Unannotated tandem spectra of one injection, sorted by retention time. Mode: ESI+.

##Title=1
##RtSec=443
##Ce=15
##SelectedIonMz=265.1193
110.9754/34
129.0719/51
135.9021/41
153.0546/100
178.9061/33
179.9999/59
181.1037/33
183.1206/41
195.0686/58
250.1605/49

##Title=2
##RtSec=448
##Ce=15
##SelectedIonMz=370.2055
107.0868/49
146.0994/85
147.0836/56
161.0973/100
184.8880/68
223.1545/46
241.8908/90
280.2215/59
324.1988/85
355.1835/54

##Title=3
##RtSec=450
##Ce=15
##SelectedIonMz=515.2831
159.0160/33
251.1844/20
323.1942/33
323.3260/31
339.2498/100
339.2827/29
340.2916/20
341.2061/20
343.2240/35
399.1573/21

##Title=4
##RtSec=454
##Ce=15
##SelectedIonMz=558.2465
137.0631/46
191.9931/44
225.2345/62
271.7683/68
371.1624/53
376.7241/50
384.9645/50
438.2964/100
439.2923/49
453.5455/49

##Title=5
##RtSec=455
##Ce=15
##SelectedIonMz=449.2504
185.0433/14
201.0266/15
364.1809/13
411.2508/12
431.2340/56
431.2431/77
432.2401/17
432.2495/15
433.2468/19
449.2501/100

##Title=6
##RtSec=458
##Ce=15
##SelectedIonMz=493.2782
297.0640/10
319.2624/10
320.2578/10
355.2651/11
392.1780/10
401.1590/10
473.9422/12
475.2617/21
478.0600/13
493.2782/100

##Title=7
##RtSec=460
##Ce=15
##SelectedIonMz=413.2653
123.1147/50
249.1611/75
255.2067/54
291.1394/48
323.1145/58
341.2827/63
353.0154/50
371.1556/100
385.4459/77
411.1817/54

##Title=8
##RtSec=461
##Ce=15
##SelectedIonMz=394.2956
135.1059/57
189.0591/52
232.1811/50
262.0278/100
275.2046/74
305.1979/88
314.1685/48
326.1473/55
356.7737/76
376.2594/72

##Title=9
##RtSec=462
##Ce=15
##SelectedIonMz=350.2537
116.0878/100
186.9099/60
189.8661/58
209.0685/90
235.1103/85
241.1131/70
257.1902/73
268.1462/77
276.0961/65
287.1295/65

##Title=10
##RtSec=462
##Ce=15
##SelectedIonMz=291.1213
117.0558/96
137.0707/85
195.0728/89
199.0294/63
210.9687/56
211.1005/70
235.0669/100

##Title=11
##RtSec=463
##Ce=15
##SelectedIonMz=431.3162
137.0741/72
151.0382/65
166.0866/43
184.8908/52
194.1725/45
257.1411/43
293.1353/100
319.1191/39
347.1839/48
431.3130/98

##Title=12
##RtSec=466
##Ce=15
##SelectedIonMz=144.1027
100.9572/100

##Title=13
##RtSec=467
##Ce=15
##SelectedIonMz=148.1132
121.2388/100
133.0875/34
134.0733/54

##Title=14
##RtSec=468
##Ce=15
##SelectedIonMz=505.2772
282.0528/50
293.2314/45
303.2267/100
321.2503/50
329.0944/59
359.1722/41
371.1603/52
427.3324/38
444.1422/83
488.2730/59

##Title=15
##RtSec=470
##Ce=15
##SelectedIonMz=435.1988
224.1066/73
227.8845/63
253.2204/63
253.8426/80
261.1448/56
266.3157/63
297.3248/59
310.1488/56
316.3423/71
364.2583/100

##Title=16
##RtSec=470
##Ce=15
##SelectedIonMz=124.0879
104.9008/100

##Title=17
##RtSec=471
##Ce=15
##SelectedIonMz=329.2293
104.0638/94
105.0695/58
130.0760/61
177.8590/100
207.0732/57
213.0861/94
215.8435/58
239.9764/55
254.2456/55
329.2321/70

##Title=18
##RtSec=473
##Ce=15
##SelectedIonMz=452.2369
203.0298/75
211.9246/57
237.1163/66
256.8187/74
351.1983/60
375.7993/60
395.1027/100
413.1916/55
413.2610/74
452.2321/49

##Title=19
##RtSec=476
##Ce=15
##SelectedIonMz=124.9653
124.0870/100

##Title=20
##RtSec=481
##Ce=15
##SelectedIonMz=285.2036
105.0695/66
120.0781/100
130.0742/53
135.0930/76
135.0992/56
142.0798/59
181.1415/74
188.1023/61
216.2271/59
268.3022/68

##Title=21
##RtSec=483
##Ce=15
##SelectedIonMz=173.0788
105.0351/100

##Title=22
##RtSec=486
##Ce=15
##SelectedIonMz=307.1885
121.0765/38
128.0253/42
138.1006/29
156.8856/35
157.0308/57
208.8698/37
216.2619/100
225.0019/29
226.0224/49
240.7765/60

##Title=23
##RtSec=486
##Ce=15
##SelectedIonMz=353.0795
109.1019/60
113.9920/57
144.9606/86
159.1179/52
196.8740/67
199.1495/95
241.0758/57
263.1678/100
283.1348/76
301.1130/69

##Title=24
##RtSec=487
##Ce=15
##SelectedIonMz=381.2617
107.0843/34
141.9887/29
155.0884/77
253.1353/61
282.8326/43
301.2496/39
347.2849/64
355.2364/41
369.1562/34
381.2600/100

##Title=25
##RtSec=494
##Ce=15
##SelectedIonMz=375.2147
112.0503/49
170.8931/65
222.9953/33
255.2380/40
256.8299/47
302.1847/40
335.1403/44
335.2387/58
375.2114/100

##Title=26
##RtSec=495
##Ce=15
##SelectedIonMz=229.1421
100.9586/56
129.0315/56
132.9057/63
151.0381/70
175.1036/81
188.0086/81
189.1427/100
203.0671/73
218.0848/56
229.1406/76

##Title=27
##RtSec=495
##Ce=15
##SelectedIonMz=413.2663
129.0720/67
135.1160/46
141.9936/92
222.9599/63
273.0739/65
327.8098/67
340.8400/56
391.1993/56
395.2785/46
413.2693/100

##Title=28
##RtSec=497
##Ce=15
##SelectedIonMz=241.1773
145.1049/68
161.9104/41
173.1341/56
174.9033/68
184.2362/59
193.0866/71
198.8403/62
214.0658/100

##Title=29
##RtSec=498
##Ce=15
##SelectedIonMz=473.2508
184.8909/88
191.0664/58
291.9401/100
296.2140/50
332.8340/38
378.2101/42
394.9136/75
398.0717/58
431.9045/88
446.9077/50

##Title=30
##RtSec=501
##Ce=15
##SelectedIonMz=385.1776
170.0872/70
228.8421/62
256.8747/89
269.2450/73
270.3390/65
277.0739/92
297.9771/68
324.2233/73
364.0576/70
364.1257/100

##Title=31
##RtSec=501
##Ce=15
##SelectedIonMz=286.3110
134.0713/61
147.0837/83
148.9897/100
196.8754/76
201.1625/69
212.0974/86
242.2001/79
256.1396/72
272.1941/66
274.1440/100

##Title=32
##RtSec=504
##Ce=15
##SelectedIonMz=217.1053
105.0695/49
117.0468/54
130.0652/76
147.0833/51
161.1101/100
175.1082/62
177.1139/62
185.1082/51
202.1397/51
205.1024/51

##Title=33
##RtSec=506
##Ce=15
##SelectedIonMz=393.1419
277.0575/41
285.0518/38
295.0680/39
305.0554/29
310.0863/49
337.0746/100
337.0816/96
343.0833/32
357.3804/49
393.1404/47

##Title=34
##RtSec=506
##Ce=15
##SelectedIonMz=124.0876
106.0667/100

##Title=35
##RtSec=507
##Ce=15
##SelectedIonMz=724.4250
221.2234/11
228.2035/15
450.1059/15
454.7655/13
505.5328/10
505.8680/10
530.7698/15
556.7164/10
717.7842/10
724.4147/100

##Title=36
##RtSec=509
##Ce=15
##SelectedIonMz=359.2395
119.0827/15
231.2489/8
246.1438/7
314.3350/8
316.9815/11
340.3507/12
340.3619/37
341.9587/7
351.2848/10
359.2383/100

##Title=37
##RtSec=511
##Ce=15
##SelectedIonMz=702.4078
324.9066/15
383.1864/21
402.4651/18
461.2321/19
523.9277/18
592.5864/14
611.6957/28
650.3480/32
669.4017/21
702.4141/100

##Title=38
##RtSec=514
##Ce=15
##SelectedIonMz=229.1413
102.9565/72
112.0425/92
145.9000/72
147.0758/76
152.0668/84
174.1291/60
181.0995/96
197.1681/96
199.0319/100

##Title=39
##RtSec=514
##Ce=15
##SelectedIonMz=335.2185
145.1068/44
181.1025/49
190.8595/52
192.1494/70
221.1242/58
231.0892/47
257.8142/87
318.1378/47
335.2175/100

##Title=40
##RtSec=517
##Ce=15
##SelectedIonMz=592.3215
154.8218/7
184.8878/7
184.8934/7
207.8486/10
240.9195/7
257.1339/7
432.0726/8
559.4820/9
587.3887/7
592.3182/100

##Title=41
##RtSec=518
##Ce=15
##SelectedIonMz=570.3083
184.8911/6
200.8649/9
225.0527/9
287.1476/6
307.9010/5
385.1852/6
423.3685/8
445.7092/5
457.5223/7
570.3067/100

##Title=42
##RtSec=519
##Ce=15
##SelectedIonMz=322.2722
115.9658/61
145.1039/32
165.0554/59
170.9936/77
186.2252/100
196.0907/43
214.1562/36
216.1356/43
265.0191/43
314.2301/41

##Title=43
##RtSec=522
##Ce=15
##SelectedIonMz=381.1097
162.9179/43
200.0729/98
213.0630/46
237.1097/65
252.1035/43
261.1801/54
262.8960/48
308.0841/52
324.3302/100
344.9033/43

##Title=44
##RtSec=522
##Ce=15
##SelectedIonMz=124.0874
109.0790/100
124.0865/58

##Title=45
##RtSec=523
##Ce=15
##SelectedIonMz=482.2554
145.1000/97
211.8261/100
242.8417/100
284.0347/100
343.0751/85
345.2036/61
369.0540/82
399.2099/79
423.3142/70
438.2777/79

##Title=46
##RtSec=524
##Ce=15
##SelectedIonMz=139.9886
121.0776/100

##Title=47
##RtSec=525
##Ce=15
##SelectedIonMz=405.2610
273.0811/3
288.2511/5
293.1359/2
294.1365/2
330.8372/2
335.3870/5
343.9191/3
343.9865/2
351.1495/3
405.2634/100

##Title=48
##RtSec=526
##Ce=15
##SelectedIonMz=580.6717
156.0439/7
184.8858/6
292.2975/4
349.1292/4
355.2993/5
488.1151/4
536.9764/5
537.3187/12
567.2538/5
580.6688/100

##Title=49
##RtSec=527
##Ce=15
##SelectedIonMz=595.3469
341.0177/37
421.2242/15
498.3094/11
551.0689/10
551.6542/23
552.3235/14
556.5053/13
561.8187/13
573.3163/12
595.3514/100

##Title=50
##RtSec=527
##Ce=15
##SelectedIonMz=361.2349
105.0342/42
113.0079/50
178.9899/100
219.1188/68
243.1024/76
261.1050/53
301.1169/42
301.1684/45
322.9763/89
342.8443/58

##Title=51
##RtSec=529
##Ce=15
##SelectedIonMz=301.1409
122.0740/100
142.0648/32
147.0945/38
147.9684/45
156.0972/92
189.1109/66
229.9116/75
237.2140/43
287.0237/43
301.1392/45

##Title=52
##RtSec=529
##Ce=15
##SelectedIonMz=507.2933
203.0497/8
227.1997/13
262.0497/7
351.0968/10
387.8382/7
410.3789/7
476.7384/10
477.7885/15
479.2480/16
507.2917/100

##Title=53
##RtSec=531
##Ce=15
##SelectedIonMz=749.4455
321.1486/3
407.2056/3
490.2887/4
498.7062/3
545.8485/4
564.0267/3
635.3502/3
639.3591/3
705.2496/4
749.4485/100

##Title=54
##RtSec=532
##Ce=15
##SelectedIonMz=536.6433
154.0642/27
244.8365/27
264.9338/35
328.9963/26
343.0750/29
394.7091/27
485.7603/35
511.9624/27
536.6414/32
536.6496/100

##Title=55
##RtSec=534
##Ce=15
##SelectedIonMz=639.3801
271.1561/2
391.1594/3
395.8515/3
396.7668/4
398.7963/3
405.1839/2
580.9135/4
595.5402/2
603.8391/4
639.3775/100

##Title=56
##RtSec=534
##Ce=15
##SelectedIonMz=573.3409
155.0693/2
243.1194/3
257.1391/3
419.2314/2
441.2369/2
492.2061/2
507.2793/2
512.5941/2
539.1492/2
573.3416/100

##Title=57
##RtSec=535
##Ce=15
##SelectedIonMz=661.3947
118.9753/8
340.6503/6
388.0314/7
415.9065/7
501.2747/9
592.8290/9
618.9569/7
625.3469/10
638.0440/8
661.3895/100

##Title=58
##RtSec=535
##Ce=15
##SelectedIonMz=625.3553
112.8986/11
200.8649/31
225.1276/12
302.0711/11
379.9422/16
429.7766/15
437.3874/11
451.1083/11
454.3585/11
464.5141/100

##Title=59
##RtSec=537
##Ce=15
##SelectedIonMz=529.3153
137.8769/4
288.8282/5
336.2491/5
345.4124/4
348.7381/5
395.4286/6
427.1551/7
479.2456/5
501.4048/6
529.3163/100

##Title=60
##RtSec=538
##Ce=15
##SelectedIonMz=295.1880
105.0712/37
110.0738/32
199.1373/23
225.0402/65
228.8153/35
240.1042/100
266.1804/37
276.1816/25
281.7259/33

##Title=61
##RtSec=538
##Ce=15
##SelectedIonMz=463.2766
172.9180/3
243.8286/3
332.9339/2
348.7290/3
385.2926/2
392.1939/2
402.3052/2
403.2354/4
406.8571/3
463.2752/100

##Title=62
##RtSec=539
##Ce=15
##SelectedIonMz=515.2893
106.9507/100
157.8878/84
185.8877/63
189.1672/61
216.9710/74
277.0212/65
286.8132/74
310.9615/81
311.0577/56
459.8396/65

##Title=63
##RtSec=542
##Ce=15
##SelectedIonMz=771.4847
301.2078/1
412.2011/1
423.1296/1
448.7140/1
593.1697/1
641.9807/1
665.6282/2
700.4443/1
754.7617/1
771.4843/100

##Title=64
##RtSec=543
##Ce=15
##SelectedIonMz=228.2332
105.0699/16
146.0985/18
152.0434/11
158.0947/8
163.1099/12
174.0886/11
212.1294/8
213.0885/8
228.2321/100
228.2368/71

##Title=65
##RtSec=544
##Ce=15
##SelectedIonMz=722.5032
131.0695/20
184.7838/100
184.8884/27
223.9452/21
291.2288/19
423.1734/26
453.0929/28
483.1369/23
694.7002/19
722.5084/56

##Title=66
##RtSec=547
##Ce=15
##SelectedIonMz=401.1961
206.1073/22
217.1111/25
218.8407/20
240.1062/20
251.2143/22
283.2640/100
285.1184/23
312.2268/20
345.2340/19
346.0202/27

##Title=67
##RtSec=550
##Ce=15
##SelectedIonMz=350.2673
115.0932/67
134.9702/40
184.8899/100
194.1137/52
210.1271/38
214.8433/50
230.1407/36
278.9059/86
305.1729/67

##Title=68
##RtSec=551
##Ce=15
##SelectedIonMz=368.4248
131.0518/7
156.0435/9
180.8905/10
186.0109/9
225.1607/7
226.9103/8
282.2787/9
330.1561/7
331.2252/7
368.4246/100

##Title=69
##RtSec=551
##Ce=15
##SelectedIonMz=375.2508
177.0074/39
226.0451/59
263.1382/27
287.2399/35
300.1884/61
303.1202/31
308.1965/27
320.1833/65
330.2465/56
375.2500/100

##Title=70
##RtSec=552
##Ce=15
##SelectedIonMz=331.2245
119.0851/54
121.9118/23
158.9794/30
178.1001/19
200.0945/35
202.8425/26
211.1479/95
258.1667/26
293.1714/28
314.0845/100

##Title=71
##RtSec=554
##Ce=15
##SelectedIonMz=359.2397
164.1638/28
241.2351/6
260.0652/8
269.3245/10
274.7649/5
276.3365/6
298.0759/84
303.0487/8
307.3837/8
359.2405/100

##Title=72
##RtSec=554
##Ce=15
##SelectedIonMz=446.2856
107.0487/32
184.9781/59
199.1358/24
255.0621/23
276.0507/22
292.7187/35
293.0703/31
297.9379/23
360.2045/47
446.2816/100

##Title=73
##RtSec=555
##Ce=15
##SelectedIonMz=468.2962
128.9537/61
218.9993/82
241.1197/100
244.9554/64
247.1209/62
280.2508/72
299.9493/59
307.7477/69
343.2227/95
403.9284/59

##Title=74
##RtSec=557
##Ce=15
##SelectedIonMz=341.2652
127.0376/3
168.0956/3
197.0371/3
228.1007/9
262.1435/3
285.1214/3
301.0746/4
310.6646/5
317.0756/5
341.2659/100

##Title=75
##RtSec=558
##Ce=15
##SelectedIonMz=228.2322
141.0689/81
143.0856/70
171.0088/52
174.1282/59
187.0779/93
194.0955/100
198.1049/85
210.0938/93
214.1089/52

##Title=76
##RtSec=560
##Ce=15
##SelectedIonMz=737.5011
233.0359/43
342.8345/39
413.0078/68
470.7625/39
498.1612/39
534.1829/69
544.5015/39
567.8503/72
586.8257/62
737.5081/100

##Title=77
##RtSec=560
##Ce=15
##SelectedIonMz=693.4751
145.1001/60
171.1017/58
200.8609/95
380.3485/83
382.8358/58
395.2068/62
553.2452/83
577.1566/60
582.8564/85
693.4822/100

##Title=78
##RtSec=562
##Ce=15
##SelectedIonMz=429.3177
311.2961/1
429.3178/100

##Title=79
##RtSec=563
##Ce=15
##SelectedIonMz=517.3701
128.9526/8
216.8235/10
242.8458/9
282.0417/7
349.8582/11
354.2793/10
397.0321/12
445.3395/9
471.8963/20
517.3697/100

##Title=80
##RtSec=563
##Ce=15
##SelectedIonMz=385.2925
180.8972/1
184.8879/3
194.0201/1
198.9153/1
216.1518/1
228.8523/1
267.9697/1
370.0231/1
376.9958/1
385.2929/100

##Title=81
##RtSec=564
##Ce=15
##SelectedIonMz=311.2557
109.0767/61
147.0838/61
147.0997/42
148.0901/51
209.0378/49
224.9218/47
240.2179/55
296.2593/47
308.6840/55
311.2572/100

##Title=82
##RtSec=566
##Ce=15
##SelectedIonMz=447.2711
128.9520/4
144.9882/3
158.9637/5
184.8910/5
195.1921/5
284.0703/12
291.9170/3
303.2849/3
389.1736/4
447.2708/100

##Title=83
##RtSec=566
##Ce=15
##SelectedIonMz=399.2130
128.9572/60
176.1179/36
224.0339/86
237.1622/35
277.1721/81
279.2116/36
283.2639/96
284.2637/65
315.2517/100
383.2807/35

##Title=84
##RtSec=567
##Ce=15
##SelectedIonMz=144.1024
107.0611/40
129.0529/47
130.0688/24
132.0802/67
144.1039/100

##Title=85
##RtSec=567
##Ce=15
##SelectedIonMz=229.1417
131.0744/51
132.0615/84
133.0889/63
144.0801/91
148.0878/100
149.0838/67
172.0887/81
212.0688/58
216.0979/60
229.1400/74

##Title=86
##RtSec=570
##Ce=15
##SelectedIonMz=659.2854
323.6797/11
340.8806/11
391.1893/100
407.1574/22
407.1740/9
512.4234/10
559.3776/11
562.1831/9
575.2034/9
659.2936/20

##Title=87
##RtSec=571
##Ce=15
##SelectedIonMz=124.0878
124.0876/100

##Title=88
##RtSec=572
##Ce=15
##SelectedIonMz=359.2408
117.0712/10
135.0030/8
184.8879/4
202.1588/7
224.0278/5
243.0383/4
268.2990/6
315.1433/5
335.1748/5
359.2387/100

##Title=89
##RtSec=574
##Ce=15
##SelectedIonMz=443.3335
171.1399/5
174.9903/5
191.0037/4
240.0069/4
318.0322/5
324.1595/4
390.7489/7
399.1685/7
434.4610/6
443.3338/100

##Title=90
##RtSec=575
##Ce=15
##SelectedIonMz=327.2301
186.9117/100
208.1014/49
228.1618/43
236.1132/87
269.1230/55
281.0920/62
283.1574/66
285.2329/49
287.1469/45
298.1205/55

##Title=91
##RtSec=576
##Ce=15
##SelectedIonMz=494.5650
152.0387/30
182.0557/30
213.0104/44
243.2878/49
343.2247/27
393.2659/27
423.1256/27
448.2950/56
477.0526/30
494.5588/100

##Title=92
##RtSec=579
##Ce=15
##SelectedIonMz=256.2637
105.0718/26
107.0842/13
165.0686/10
175.1102/13
200.1101/18
200.1210/27
201.1005/13
230.1319/10
245.9230/14
256.2635/100

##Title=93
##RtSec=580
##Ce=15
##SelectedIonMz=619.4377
140.0687/58
265.1076/68
280.8312/64
311.1870/76
312.2617/96
328.8730/64
344.7329/76
352.9045/70
404.0438/54
619.4339/100

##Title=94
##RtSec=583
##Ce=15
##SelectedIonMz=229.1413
131.0717/32
132.0866/37
157.1158/100
170.0973/58
172.1126/37
174.1051/37
174.1247/58
191.1188/59
213.1269/34
229.1435/39

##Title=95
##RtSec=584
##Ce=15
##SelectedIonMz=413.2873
132.9995/47
133.0637/35
249.1483/68
290.8972/100
344.1408/53
345.1942/73
357.1171/59
376.3205/40
413.2836/39
413.2924/70

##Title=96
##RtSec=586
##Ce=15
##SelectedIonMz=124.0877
124.0889/100
124.0975/62

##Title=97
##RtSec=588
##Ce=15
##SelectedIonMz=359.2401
125.0989/7
138.9767/4
171.1016/5
197.1171/10
207.9333/4
219.0613/5
224.0301/17
242.8472/9
255.0613/4
359.2373/100

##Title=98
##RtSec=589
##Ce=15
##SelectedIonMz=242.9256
109.0289/63
110.0972/48
123.0637/85
124.0864/78
129.0726/56
160.0817/63
170.0970/63
186.1293/100
214.1107/68
240.8177/83

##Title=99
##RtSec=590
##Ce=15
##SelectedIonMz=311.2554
128.0519/47
140.8173/49
160.1126/66
160.1179/57
205.0124/92
227.0952/55
230.1735/84
233.1105/79
266.1358/74
308.3671/100

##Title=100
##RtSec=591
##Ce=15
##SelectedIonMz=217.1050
128.0643/39
134.0981/53
135.0929/40
144.0734/36
151.1217/33
156.0586/33
162.1083/38
189.0908/72
204.1545/45
217.1041/100

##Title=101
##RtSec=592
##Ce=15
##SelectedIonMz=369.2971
129.0723/7
189.9835/10
213.1173/13
274.1765/9
282.2761/7
283.2585/13
309.0531/7
323.2592/10
333.1353/18
369.2950/100

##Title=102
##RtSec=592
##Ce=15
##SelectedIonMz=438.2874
186.9115/59
195.0072/81
255.1570/78
263.1581/66
313.0109/88
337.8811/78
356.1845/72
378.7419/100
395.3629/72
406.4746/94

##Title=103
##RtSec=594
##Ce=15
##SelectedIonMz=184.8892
116.9496/73
138.1086/42
147.0798/100
147.0940/97

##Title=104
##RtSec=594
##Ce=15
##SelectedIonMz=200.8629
123.0803/47
146.0995/52
148.0794/100
161.0789/88
170.0952/91
171.1018/75
172.0894/100
186.1054/88
187.0847/62
187.1236/53

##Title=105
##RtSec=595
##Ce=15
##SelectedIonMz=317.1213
128.9685/58
154.9688/42
180.9038/41
208.0698/45
236.1982/65
266.9941/54
290.0922/51
290.9834/54
307.2650/60
317.1200/100

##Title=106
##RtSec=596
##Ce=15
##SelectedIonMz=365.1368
159.1153/72
165.9824/93
200.8644/69
203.0734/62
221.0740/72
232.8203/62
284.2962/83
309.1712/83
335.8354/100
355.6977/62

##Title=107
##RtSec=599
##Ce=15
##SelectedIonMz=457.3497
184.8904/6
213.1143/2
216.8858/3
253.8826/3
284.2633/2
375.1239/2
397.2329/2
430.2444/3
454.9510/3
457.3512/100

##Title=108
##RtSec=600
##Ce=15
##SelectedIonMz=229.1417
118.0655/52
128.0787/86
132.0823/62
136.1087/95
145.0764/74
148.0885/100
157.1044/48
188.0846/54
188.1181/36
191.1336/45

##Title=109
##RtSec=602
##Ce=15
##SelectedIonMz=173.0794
106.0385/20
109.0843/45
130.0639/58
130.0677/21
131.0766/22
139.8620/29
143.9716/20
144.0822/100
158.0959/33
160.0860/45

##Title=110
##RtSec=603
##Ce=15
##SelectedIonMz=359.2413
225.0301/3
227.0247/8
269.3083/4
271.1619/10
291.8411/3
297.1217/5
313.2037/5
322.1955/4
345.7087/6
359.2438/100

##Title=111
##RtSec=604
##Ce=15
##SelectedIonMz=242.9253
109.1023/98
135.0829/51
144.0756/87
144.0950/100
163.1232/62
165.0648/36
182.0677/49
186.0905/87
188.0905/76
188.1097/38

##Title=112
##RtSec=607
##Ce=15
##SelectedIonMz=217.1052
123.0928/59
132.0822/56
135.1043/80
143.0748/61
144.0699/51
147.0807/78
162.0890/66
176.1182/54
177.0502/63
217.1022/100

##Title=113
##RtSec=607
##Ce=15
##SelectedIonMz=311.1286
130.0680/100
142.0806/53
146.0942/80
155.0641/78
157.0763/55
197.0978/68
197.1103/55
224.1169/70
244.9666/52
272.0441/65

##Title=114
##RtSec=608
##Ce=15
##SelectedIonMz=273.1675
160.1134/18
174.1281/14
175.0870/22
176.1389/13
176.1432/29
214.1587/23
231.1322/31
254.1178/19
259.1780/22
273.1682/100

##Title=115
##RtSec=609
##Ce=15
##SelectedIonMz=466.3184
125.8333/28
133.0990/45
200.2400/30
285.8507/38
329.2377/37
370.2703/24
399.1740/32
423.1617/35
424.1863/34
466.3238/100

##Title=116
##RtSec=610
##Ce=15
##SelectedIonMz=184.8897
107.0627/65
123.8423/44
124.1109/61
126.0931/97
128.0495/56
130.0679/100
153.0490/56
162.1065/62
170.0971/49
172.1009/52

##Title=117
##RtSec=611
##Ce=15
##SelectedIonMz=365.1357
112.8941/37
178.9917/52
195.0627/37
215.1286/39
243.0940/32
253.1719/45
254.2501/35
276.0502/34
326.9554/53
365.1311/100

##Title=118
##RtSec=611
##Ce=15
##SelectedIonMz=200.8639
107.0774/87
119.0415/58
130.0655/92
141.0689/39
143.0590/52
143.0748/63
157.0845/53
170.0713/100
176.1210/66

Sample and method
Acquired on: Waters SYNAPT G2-S
